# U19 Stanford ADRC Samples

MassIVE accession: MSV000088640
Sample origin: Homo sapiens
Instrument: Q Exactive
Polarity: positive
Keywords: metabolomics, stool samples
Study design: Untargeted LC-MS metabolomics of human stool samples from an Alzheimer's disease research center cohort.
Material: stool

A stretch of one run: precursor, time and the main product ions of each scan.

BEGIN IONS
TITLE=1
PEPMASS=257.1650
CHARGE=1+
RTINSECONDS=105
72.0811 1
89.0598 1
97.0647 1
99.0441 1
108.0446 2
111.0442 1
137.0602 2
137.0963 1
146.9547 1
168.0808 1
239.1550 2
240.1583 1
241.1075 1
257.1650 100
END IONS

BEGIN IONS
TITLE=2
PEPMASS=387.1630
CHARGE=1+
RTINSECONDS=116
55.9795 1
70.0655 3
86.0352 1
91.8904 3
93.1255 2
132.1625 1
203.0532 3
207.0986 2
223.0421 2
387.1628 100
END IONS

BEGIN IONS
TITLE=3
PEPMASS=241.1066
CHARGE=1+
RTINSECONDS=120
84.0809 32
99.0442 22
107.0858 26
123.0807 14
137.0965 14
165.0910 14
177.0914 24
181.0864 21
182.1181 22
195.1022 14
196.0973 17
223.0961 26
223.1330 15
241.1033 100
END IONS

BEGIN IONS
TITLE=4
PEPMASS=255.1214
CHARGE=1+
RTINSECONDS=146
70.0655 15
95.0493 15
99.0442 18
109.0650 14
164.1072 16
168.0810 25
192.1024 15
208.1125 17
210.1128 18
220.1335 16
226.1229 15
237.1126 19
239.0917 28
255.1210 100
END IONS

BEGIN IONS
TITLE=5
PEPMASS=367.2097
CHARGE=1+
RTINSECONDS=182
93.0700 5
95.0492 7
95.0855 6
99.0442 10
107.0857 5
113.0961 4
119.0856 4
123.0806 6
145.1013 4
165.0912 6
211.0952 5
309.1668 5
349.2003 5
367.2091 100
END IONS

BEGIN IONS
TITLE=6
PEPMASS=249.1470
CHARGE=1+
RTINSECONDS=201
85.0649 14
91.8914 15
95.0857 13
99.0440 13
105.0701 11
109.0651 11
109.1015 12
120.0812 18
137.0963 11
189.0916 13
189.1282 10
231.1017 10
231.1387 15
249.1465 100
END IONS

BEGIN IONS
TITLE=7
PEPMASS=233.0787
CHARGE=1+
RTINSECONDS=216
81.0702 8
92.0922 5
95.0857 8
97.0650 6
99.0441 7
111.0443 6
111.0806 13
119.0858 6
123.0806 10
217.1217 7
233.0786 100
END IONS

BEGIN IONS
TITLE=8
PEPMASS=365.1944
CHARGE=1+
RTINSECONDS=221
90.9768 15
91.8921 9
93.0700 11
95.0856 9
99.0442 16
107.0857 12
109.0649 10
119.0859 9
123.0807 11
125.0962 8
133.1015 10
151.0759 10
259.1325 9
365.1933 100
END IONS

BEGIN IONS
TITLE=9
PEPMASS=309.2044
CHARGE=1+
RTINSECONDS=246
67.0546 2
83.0857 3
93.0701 2
99.0441 3
109.1014 2
111.0804 2
123.0806 4
125.0962 3
149.0600 4
163.1119 2
193.1232 2
275.2012 2
293.2112 2
309.2039 100
END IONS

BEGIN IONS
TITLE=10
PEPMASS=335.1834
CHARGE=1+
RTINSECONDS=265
69.0702 26
83.0857 21
95.0855 27
97.0650 29
97.1013 33
111.0805 28
125.0963 25
137.0967 22
171.1022 25
183.0478 22
189.1123 36
202.0628 41
249.0584 36
335.1852 100
END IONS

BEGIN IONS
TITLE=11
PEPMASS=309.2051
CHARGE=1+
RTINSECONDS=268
55.0547 8
93.0698 15
95.0856 13
97.0650 8
99.0805 9
107.0856 10
109.1014 8
119.0858 9
121.1015 12
123.0806 14
125.0967 9
147.1170 8
291.1946 10
309.2038 100
END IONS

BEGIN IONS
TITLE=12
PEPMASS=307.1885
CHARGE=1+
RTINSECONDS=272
59.0496 4
86.0966 10
90.9767 12
91.8915 5
93.0699 5
95.0856 11
97.0649 6
99.0441 4
113.0598 6
126.1281 11
134.0968 6
173.0811 6
209.1538 9
307.1883 100
END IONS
